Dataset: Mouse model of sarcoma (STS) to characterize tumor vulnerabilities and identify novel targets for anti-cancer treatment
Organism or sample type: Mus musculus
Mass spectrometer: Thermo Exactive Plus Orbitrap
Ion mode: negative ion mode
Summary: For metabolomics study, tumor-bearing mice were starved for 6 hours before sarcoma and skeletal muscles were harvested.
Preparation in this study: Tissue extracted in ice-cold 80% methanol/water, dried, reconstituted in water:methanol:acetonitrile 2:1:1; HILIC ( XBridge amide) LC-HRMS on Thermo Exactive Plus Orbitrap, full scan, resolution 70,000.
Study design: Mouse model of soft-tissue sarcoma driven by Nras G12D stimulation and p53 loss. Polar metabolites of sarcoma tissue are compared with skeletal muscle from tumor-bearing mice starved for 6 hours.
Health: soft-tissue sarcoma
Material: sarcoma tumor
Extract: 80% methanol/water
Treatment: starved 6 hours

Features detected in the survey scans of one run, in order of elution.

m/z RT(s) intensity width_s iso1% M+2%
306.058 399 2.4e4 10 - -
146.061 399 2.4e4 18 - -
159.093 399 2.3e4 21 - -
923.654 399 2.3e4 6 52 -
748.533 399 2.0e4 9 - -
794.554 399 2.0e4 16 51 -
761.586 399 1.8e4 20 44 -
356.159 399 1.5e4 12 - -
284.100 399 1.4e4 12 - -
248.973 399 1.2e4 41 - -
206.155 399 1.1e4 34 - -
302.052 399 1.1e4 5 - -
814.564 399 1.1e4 14 - -
900.598 399 1.1e4 6 - -
828.613 399 9.8e3 17 - -
210.038 399 9.2e3 5 - -
224.027 399 7.4e3 11 - -
143.108 401 8.9e4 42 - -
131.084 401 7.7e4 7 - -
197.097 401 6.1e4 182 18 14
204.064 401 4.2e4 25 - -
296.074 401 3.4e4 17 - -
129.092 401 3.3e4 217 - -
130.070 401 3.0e4 7 - -
241.217 401 2.6e4 116 - -
845.616 401 2.3e4 14 - -
170.057 401 2.1e4 17 - -
207.077 401 2.1e4 18 - -
118.066 401 1.9e4 18 - -
194.068 401 1.8e4 14 - -
296.082 401 1.8e4 18 - -
301.052 401 1.8e4 184 - -
306.084 401 1.6e4 13 - -
325.185 401 1.4e4 29 - -
157.051 401 1.2e4 45 - -
487.131 401 1.2e4 8 - -
134.894 401 1.2e4 23 - -
855.599 401 1.1e4 8 - -
396.139 401 1.1e4 6 - -
148.041 401 1.1e4 13 - -
260.060 401 1.0e4 22 - -
311.169 401 9.7e3 14 - -
169.123 401 7.5e3 26 - -
892.612 402 1.4e5 14 53 19
164.077 402 8.1e4 20 - -
144.045 402 6.2e4 43 - -
165.069 402 5.8e4 22 8 -
183.041 402 3.2e4 12 - -
325.066 402 3.1e4 9 - -
284.268 402 3.1e4 39 - -
218.068 402 2.6e4 20 - -
301.021 402 2.5e4 10 - -
356.104 402 2.2e4 20 - -
766.543 402 1.8e4 20 46 -
262.049 402 1.7e4 24 - -
802.599 402 1.5e4 14 48 -
269.249 402 1.4e4 18 - -
328.040 402 1.3e4 8 - -
164.096 402 1.2e4 18 - -
304.080 402 1.1e4 10 - -
897.636 402 1.1e4 9 - -
122.072 402 8.5e3 35 - -
141.067 402 8.4e3 69 - -
251.103 402 7.8e3 5 - -
379.100 402 7.7e3 6 - -
121.029 403 6.1e4 22 - -
317.148 403 5.6e4 14 16 -
130.136 403 4.0e4 12 - -
123.902 403 2.8e4 107 - -
327.182 403 2.5e4 29 - -
158.127 403 2.0e4 133 - -
820.573 403 1.9e4 24 63 -
272.150 403 1.8e4 17 - -
863.654 403 1.7e4 13 70 -
235.109 403 1.5e4 8 - -
148.063 403 1.4e4 18 - -
774.548 403 1.3e4 10 - -
746.516 403 1.3e4 12 - -
164.049 403 1.2e4 6 - -
744.554 403 1.1e4 13 - -
200.174 403 1.1e4 17 - -
322.074 403 9.0e3 10 - -
130.082 404 2.0e5 11 8 7
111.020 404 6.4e4 57 - -
287.052 404 5.7e4 9 - -
246.064 404 4.1e4 29 - -
416.022 404 3.8e4 35 - -
889.670 404 3.8e4 13 60 -
231.135 404 3.8e4 14 - -
304.228 404 2.9e4 35 - -
322.061 404 2.2e4 16 - -
226.075 404 1.9e4 14 - -
309.171 404 1.6e4 29 - -
544.317 404 1.2e4 9 - -
169.087 404 1.1e4 6 - -
333.123 404 1.1e4 8 - -
192.103 404 1.0e4 34 - -
250.145 404 1.0e4 17 - -
227.067 404 7.7e3 20 - -
283.164 406 9.6e4 10 16 -
